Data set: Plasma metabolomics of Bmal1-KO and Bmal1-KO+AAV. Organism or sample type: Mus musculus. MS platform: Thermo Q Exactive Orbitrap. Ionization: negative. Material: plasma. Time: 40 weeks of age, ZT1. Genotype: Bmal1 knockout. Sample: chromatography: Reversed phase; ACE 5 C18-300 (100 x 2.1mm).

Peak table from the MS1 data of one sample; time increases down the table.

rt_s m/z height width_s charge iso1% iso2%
682 253.105 9.8e4 3 1 13 -
682 270.171 2.8e5 6 1 14 -
682 169.087 1.3e5 4 1 10 -
682 211.134 1.3e5 3 1 13 -
682 190.928 9.6e4 80 - - -
683 199.134 1.4e5 7 - - -
683 357.061 1.1e5 3 1 21 5
683 243.102 1.9e5 3 1 18 -
685 165.092 4.0e5 3 1 11 -
685 253.144 1.3e5 5 1 17 -
686 129.976 1.1e5 28 - - -
686 227.129 9.8e4 12 1 14 -
687 294.132 9.8e4 3 1 15 -
687 288.145 2.0e5 3 1 17 -
687 214.072 2.0e5 3 1 11 -
687 171.066 1.4e5 3 1 9 -
688 255.121 3.3e5 3 1 13 -
689 251.092 1.1e5 3 1 18 -
689 256.939 4.0e5 3 1 9 60
689 144.961 2.2e5 3 1 7 66
689 192.945 1.8e5 3 1 9 -
690 451.269 1.2e5 3 1 23 6
690 850.559 1.2e5 16 - - -
690 250.144 5.0e5 3 1 16 2
691 580.324 2.0e5 3 1 30 -
692 468.085 1.6e5 1 1 15 -
692 245.118 2.1e5 2 1 13 -
692 376.137 1.8e5 1 1 22 -
693 400.098 6.8e5 2 1 20 -
693 619.223 3.4e5 3 - - -
693 394.081 2.9e5 2 - - -
693 349.101 2.6e5 7 - - -
693 348.085 2.2e5 2 - - -
693 360.111 1.2e5 1 - - -
693 378.103 1.0e5 1 - - -
693 613.207 1.2e5 1 - - -
693 322.081 5.9e5 5 - - -
693 233.154 1.2e5 82 - - -
694 567.209 4.2e5 3 - - -
694 324.078 1.7e5 3 - - -
694 92.058 1.2e5 2 - - -
694 146.061 1.7e5 1 - - -
694 620.225 1.3e5 2 - - -
694 98.995 2.5e5 3 - - -
694 832.331 2.6e5 2 1 58 -
695 300.101 4.7e5 2 - - -
695 221.082 2.5e5 4 - - -
695 310.130 1.9e5 3 - - -
695 302.097 1.7e5 2 - - -
695 877.360 6.3e5 2 1 60 -
695 251.129 6.2e5 4 - - -
695 118.066 2.9e5 2 - - -
695 189.782 2.5e5 1 - - -
695 264.571 2.0e5 1 - - -
695 606.220 1.8e5 2 - - -
695 916.370 3.4e5 2 - - -
695 189.827 1.3e5 4 - - -
695 190.321 3.6e5 2 - - -
695 189.774 2.5e5 3 - - -
695 361.092 2.1e5 3 - - -
695 645.233 1.3e5 1 - - -
696 211.134 1.8e5 3 - - -
696 100.003 1.2e5 2 - - -
696 186.055 5.9e5 3 1 17 -
696 917.373 1.9e5 2 - - -
696 130.066 1.3e5 3 - - -
696 339.110 1.2e5 3 - - -
696 378.104 1.0e5 2 - - -
696 348.168 1.1e5 3 - - -
697 401.102 9.7e4 2 - - -
697 250.144 1.7e5 3 - - -
697 473.325 1.1e5 2 1 31 -
698 400.098 5.4e5 3 - - -
698 439.110 2.0e5 3 1 20 -
698 376.137 1.6e5 2 1 22 -
698 213.150 1.0e5 3 - - -
698 468.086 9.9e4 3 1 22 -
698 265.141 1.9e5 2 1 14 -
700 141.049 1.0e5 59 - - -
700 249.112 1.3e5 3 1 15 -
701 221.118 5.5e5 2 1 16 -
701 289.105 3.0e5 3 1 14 -
701 357.092 1.1e5 3 1 20 -
702 226.144 1.3e5 3 1 14 -
702 183.102 1.2e5 6 1 12 -
702 331.103 1.1e5 3 - - -
702 179.071 7.5e5 4 1 9 -
702 247.058 2.2e5 4 1 13 -
703 269.137 1.2e5 3 1 14 -
704 185.118 1.4e5 4 1 10 -
704 540.272 1.2e5 3 1 32 7
705 500.278 2.1e5 6 1 26 5
707 604.325 2.2e5 3 1 36 9
707 180.103 1.2e5 3 1 12 -
707 251.092 5.8e5 3 1 17 -
707 207.102 4.5e5 3 1 14 -
707 251.128 1.5e5 4 1 17 -
707 319.116 1.0e5 4 1 15 -
707 255.160 1.5e5 4 1 17 -
707 229.180 1.4e5 3 1 13 -
708 628.324 2.3e5 3 1 33 8
708 309.170 3.9e5 3 1 20 -
708 272.017 2.2e5 4 1 13 -
708 323.014 1.5e5 4 1 16 -
708 255.027 5.7e5 4 1 14 2
708 187.040 5.5e5 4 1 12 -
708 253.144 4.2e5 3 1 15 -
708 397.068 1.6e5 3 1 26 -
709 298.184 1.7e5 3 - - -
709 516.272 1.2e5 3 1 26 -
709 517.316 9.8e4 3 1 37 10
710 158.978 3.8e5 89 - - -
710 540.272 1.7e5 3 1 30 6
710 580.324 1.5e5 3 1 33 7
710 223.134 1.4e5 3 1 16 -
712 87.008 2.3e5 97 - - -
712 102.956 2.3e5 78 - - -
712 240.160 1.3e5 4 1 14 -
713 628.324 5.7e5 3 1 33 8
713 233.027 2.2e5 3 1 14 5
713 445.295 2.9e5 3 1 29 6
714 241.144 1.4e5 3 1 15 -
715 252.160 3.9e5 3 1 16 -
715 193.087 3.2e5 3 1 12 -
716 180.973 3.1e5 83 - - -
716 253.144 4.0e5 3 1 15 -
716 187.134 2.4e5 5 1 13 -
716 311.186 2.1e5 3 1 17 -
716 242.943 1.2e5 82 - - -
717 376.225 2.0e5 3 1 19 -
719 533.347 1.0e5 3 1 38 7
719 487.342 2.0e5 3 1 31 5
719 311.222 2.9e5 3 1 21 -
720 113.989 1.1e5 90 - - -
720 249.076 2.1e5 3 1 14 -
720 477.321 1.2e5 3 1 31 8
720 377.200 1.0e5 4 1 22 -
723 239.165 1.1e5 3 1 19 -
723 305.081 9.7e4 4 1 25 -
724 248.960 2.8e5 83 - - -
724 524.277 9.5e4 5 - - -
725 411.322 2.7e5 3 1 27 4
725 316.947 1.6e5 81 1 8 -
725 401.293 1.4e5 3 1 23 35
726 265.144 1.6e5 4 1 13 -
728 279.157 1.9e5 3 1 16 -
729 201.149 3.2e5 3 1 13 -
730 255.160 1.2e5 3 1 17 -
730 378.239 3.7e5 3 1 19 3
730 281.136 2.2e5 3 1 17 -
731 251.128 1.7e5 6 1 16 -
733 313.238 9.5e4 3 1 21 -
734 177.092 2.0e5 3 1 12 -
735 199.134 1.4e5 3 1 13 -
735 395.243 1.2e5 3 1 27 -
735 361.163 3.2e5 3 1 21 -
735 236.141 2.2e5 3 - - -
735 241.180 1.0e5 4 1 13 -
736 564.330 1.3e5 9 - - -
737 385.222 2.5e5 3 1 23 4
737 269.175 9.7e4 4 1 18 -
738 239.165 2.1e5 3 1 14 -
738 309.170 4.6e5 3 1 20 -
739 237.149 2.8e5 3 1 17 -
739 279.123 3.0e5 3 1 17 -
739 243.196 2.9e5 3 1 15 -
740 265.144 3.6e5 5 1 16 -
740 207.139 3.2e5 4 1 15 -
740 333.131 2.2e5 5 1 20 -
743 381.225 1.2e5 3 1 25 -
744 524.277 4.9e5 4 1 31 6
745 215.165 3.9e5 3 1 13 -
745 588.330 1.4e5 7 - - -
746 211.134 1.1e5 6 1 14 -
747 536.299 1.5e5 3 1 30 8
749 500.278 4.4e5 3 1 29 6
749 687.275 2.0e5 3 1 35 10
750 309.170 1.1e5 5 1 17 -
751 391.285 9.6e4 3 1 29 -
751 512.299 3.5e5 3 1 28 6
752 378.241 8.5e5 3 1 19 3
752 643.288 1.6e5 3 1 32 9
752 476.277 1.2e5 4 1 28 -
753 474.262 6.1e5 3 1 25 -
753 313.238 3.1e5 3 1 22 -
755 498.262 2.0e5 3 1 26 -
756 293.174 1.0e5 4 1 17 -
756 271.191 7.8e5 3 1 16 2
756 129.976 1.4e5 87 - - -
758 215.165 1.8e5 4 1 13 -
758 309.170 1.5e5 3 1 22 -
758 687.275 1.4e5 3 1 31 10
759 488.237 1.9e5 5 1 27 5
759 643.288 1.1e5 3 1 37 -
760 410.221 6.8e5 3 1 24 35
760 437.240 1.6e5 4 1 24 5
761 464.276 1.7e5 5 - - -
761 227.165 1.0e5 5 1 15 -
761 241.181 9.7e4 5 1 14 -
761 586.314 5.2e5 3 1 34 -
762 580.286 1.9e5 3 1 26 6
762 524.277 2.8e5 4 1 35 11
762 191.107 7.9e5 4 1 14 -
763 498.262 1.9e5 3 1 28 -
763 556.324 1.0e5 3 1 26 -
764 307.116 1.6e5 3 1 18 -
765 544.267 4.8e5 3 1 29 6
765 500.278 1.8e5 4 1 26 -
765 195.139 1.0e5 3 1 15 -
766 568.267 1.4e5 3 1 35 7
767 621.304 1.6e5 3 1 31 9
767 630.301 2.2e5 3 1 29 8
767 215.165 7.1e5 3 1 13 1
767 283.152 9.4e4 3 1 16 -
768 311.186 2.2e5 3 1 24 -
768 654.301 1.1e5 3 1 32 10
770 450.262 2.2e5 3 1 26 -
770 556.325 7.2e5 3 1 27 5
770 269.212 1.1e5 3 1 19 -
771 550.314 1.2e5 3 1 30 -
772 307.152 2.6e5 3 1 17 -
772 524.277 1.2e5 3 1 34 -
773 361.163 4.3e5 3 1 19 -
773 544.267 3.7e5 3 1 30 6
773 568.267 1.4e5 3 1 31 -
774 315.253 3.2e5 3 1 21 -
774 213.149 1.4e5 3 1 14 -
774 536.299 1.3e5 3 1 28 -
775 313.078 2.7e5 3 1 27 15
775 501.301 1.2e5 3 1 34 9
776 571.288 2.0e5 3 1 28 7
776 528.283 1.0e5 4 1 29 39
776 606.301 5.2e5 4 1 29 6
777 610.313 1.8e5 3 1 39 -
778 457.332 3.0e5 3 1 30 6
778 503.337 1.2e5 3 1 34 9
779 969.595 9.6e4 3 1 46 20
780 612.252 1.2e5 3 1 27 -
780 249.149 2.3e5 3 1 16 -
780 977.562 1.1e5 2 1 53 18
781 526.315 1.8e5 3 1 32 7
781 568.264 7.2e5 3 1 30 7
781 207.051 1.6e5 326 - - -
781 145.087 9.4e4 97 - - -
782 660.252 1.1e5 3 1 32 5
782 592.264 7.4e5 3 1 34 6
782 229.180 7.6e5 3 1 14 2
782 297.152 5.7e5 10 - - -
782 213.149 1.6e5 3 - - -
783 297.168 1.0e5 4 - - -
783 249.113 9.8e4 3 1 16 -
784 263.165 4.3e5 3 1 17 -
784 298.156 1.0e5 10 - - -
784 285.207 6.3e5 3 1 18 2
784 315.253 6.3e5 3 1 20 3
786 700.305 1.6e5 2 1 33 12
786 633.320 5.2e5 4 1 24 5
787 504.305 5.4e5 3 1 32 7
787 554.301 4.4e5 4 1 30 34
787 608.355 1.0e5 3 - - -
787 528.305 1.8e5 3 - - -
788 656.316 4.5e5 5 1 33 12
788 597.303 1.5e5 4 1 32 -
788 243.196 2.1e5 3 1 17 -
788 995.609 2.6e5 3 1 51 17
788 578.300 1.5e5 4 - - -
789 544.265 5.2e5 3 1 25 6
789 215.009 1.4e5 6 1 9 -
789 568.264 3.6e5 3 1 28 7
789 592.264 2.4e5 3 1 33 -
789 977.563 1.1e5 2 1 50 -
791 229.180 2.6e5 4 - - -
791 507.272 2.0e5 13 - - -
791 826.560 1.6e5 6 1 48 -
791 852.566 1.5e5 7 1 33 -
792 180.973 2.2e5 4 - - -
792 803.563 2.0e5 7 - - -
792 800.544 1.7e5 7 1 49 -
792 248.960 1.7e5 3 1 6 -
792 594.302 1.4e5 3 1 34 -
792 850.559 7.0e5 7 1 55 -
792 830.590 4.3e5 54 1 48 20
792 158.978 2.4e5 5 1 13 16
792 190.928 1.5e5 5 - - -
793 802.559 4.3e5 50 - - -
793 804.572 1.8e5 7 1 43 -
793 157.011 5.8e5 5 - - -
793 241.180 2.3e5 3 1 16 -
793 680.317 7.2e5 2 1 35 7
793 602.301 1.8e5 2 1 30 36
793 363.181 2.4e5 4 1 26 -
793 552.309 2.1e5 2 1 27 -
794 293.212 1.2e5 3 - - -
794 656.316 6.2e5 2 1 36 8
794 552.301 2.2e5 2 - - -
794 578.300 1.9e5 3 1 33 -
794 528.304 3.6e5 3 1 32 7
795 526.288 3.1e5 2 1 32 -
795 293.175 2.5e5 5 1 21 -
796 505.308 3.3e5 4 1 18 -
796 608.355 1.4e5 5 1 38 -
797 554.301 5.1e5 6 1 33 -
797 565.729 1.1e5 1 - - -
797 556.300 1.8e5 6 - - -
798 475.305 1.9e5 3 - - -
798 224.092 2.2e5 3 1 13 -
798 429.300 1.7e5 3 - - -
798 431.244 1.4e5 5 - - -
798 266.103 1.7e5 3 1 15 -
798 295.227 1.9e5 4 - - -
798 386.236 1.4e5 4 1 30 -
799 377.196 9.6e4 8 - - -
799 309.173 3.3e5 4 1 19 -
799 700.305 1.6e5 5 1 33 10
801 502.293 4.6e5 3 1 28 -
801 277.180 3.4e5 3 - - -
801 614.345 6.7e5 3 1 33 9
801 277.144 3.2e5 6 1 18 -
802 526.290 1.7e5 2 1 30 -
803 271.227 2.8e5 3 1 20 -
804 257.175 1.5e5 3 - - -
805 243.196 9.9e4 8 1 17 -
805 229.180 1.3e5 4 1 17 -
805 552.330 6.8e5 4 1 28 6
805 174.956 6.2e5 22 - - -
806 180.973 2.6e5 22 - - -
806 353.199 2.6e5 4 1 20 -
806 129.976 9.6e4 21 - - -
807 248.960 2.1e5 11 - - -
807 158.978 2.4e5 22 1 14 -
808 550.351 1.3e5 4 1 30 -
808 309.168 1.4e5 3 1 19 -
809 658.332 2.3e5 4 1 34 7
809 526.292 2.9e5 3 1 31 -
809 502.293 3.7e5 3 1 27 -
809 552.272 1.5e5 3 1 37 -
810 87.008 1.9e5 29 - - -
810 277.192 1.4e5 3 1 18 -
810 397.225 1.4e5 4 1 21 -
810 528.271 1.0e5 3 1 33 -
811 311.222 4.1e5 3 1 22 -
812 480.305 3.0e5 4 1 29 -
812 530.301 3.4e5 4 1 25 34
812 676.304 1.5e5 5 1 35 13
812 299.222 2.0e5 3 1 19 -
813 947.609 2.4e5 2 1 50 20
814 520.265 4.7e5 3 1 26 5
814 317.211 5.7e5 3 1 22 3
816 614.345 4.0e5 3 1 36 9
816 526.293 2.1e5 3 1 32 -
816 271.227 1.3e5 3 - - -
817 658.333 4.2e5 4 1 33 9
817 580.317 9.9e4 4 - - -
817 804.573 2.6e5 23 - - -
817 377.196 1.1e5 3 1 25 -
817 803.562 3.1e5 23 - - -
818 243.196 1.6e5 5 - - -
818 363.215 1.5e5 3 1 24 -
818 800.543 3.4e5 23 - - -
818 831.594 3.3e5 23 - - -
818 349.238 1.3e5 3 1 23 -
819 826.559 2.3e5 23 - - -
819 345.131 1.4e5 3 1 23 -
819 802.558 6.2e5 23 - - -
819 190.928 3.1e5 21 1 4 12
819 832.599 1.3e5 23 1 27 -
819 830.590 6.6e5 23 - - -
819 801.547 1.7e5 22 - - -
819 828.573 1.4e5 22 1 44 -
819 854.590 1.3e5 22 - - -
819 827.563 1.2e5 23 - - -
819 805.577 1.1e5 23 - - -
819 145.087 9.4e4 26 - - -
821 676.304 1.5e5 2 1 34 -
822 530.301 6.1e5 8 - - -
822 528.310 2.2e5 3 - - -
822 541.641 1.3e5 2 1 32 -
822 532.298 2.1e5 8 1 30 -
823 614.346 2.9e5 4 1 30 -
824 541.639 9.5e4 3 - - -
824 531.303 1.7e5 8 - - -
825 267.196 2.7e5 3 1 19 -
825 973.622 2.3e5 3 1 60 22
825 438.299 1.4e5 3 1 22 -
827 676.304 1.6e5 6 1 34 -
827 565.331 1.1e5 9 - - -
828 365.230 1.9e5 3 1 22 -
829 157.011 4.8e5 64 - - -
829 377.196 1.5e5 3 1 23 -
830 248.960 1.1e5 6 - - -
830 174.956 3.7e5 51 1 4 -
830 584.356 7.8e5 3 1 32 6
830 504.308 1.7e5 3 1 31 -
831 311.168 7.5e5 9 1 20 4
831 616.360 2.7e5 4 1 33 -
831 457.332 1.5e5 3 1 33 5
831 599.319 7.2e5 4 1 31 8
831 455.316 1.9e5 3 1 32 -
832 295.227 1.7e5 3 1 21 -
833 271.227 3.9e5 3 1 19 -
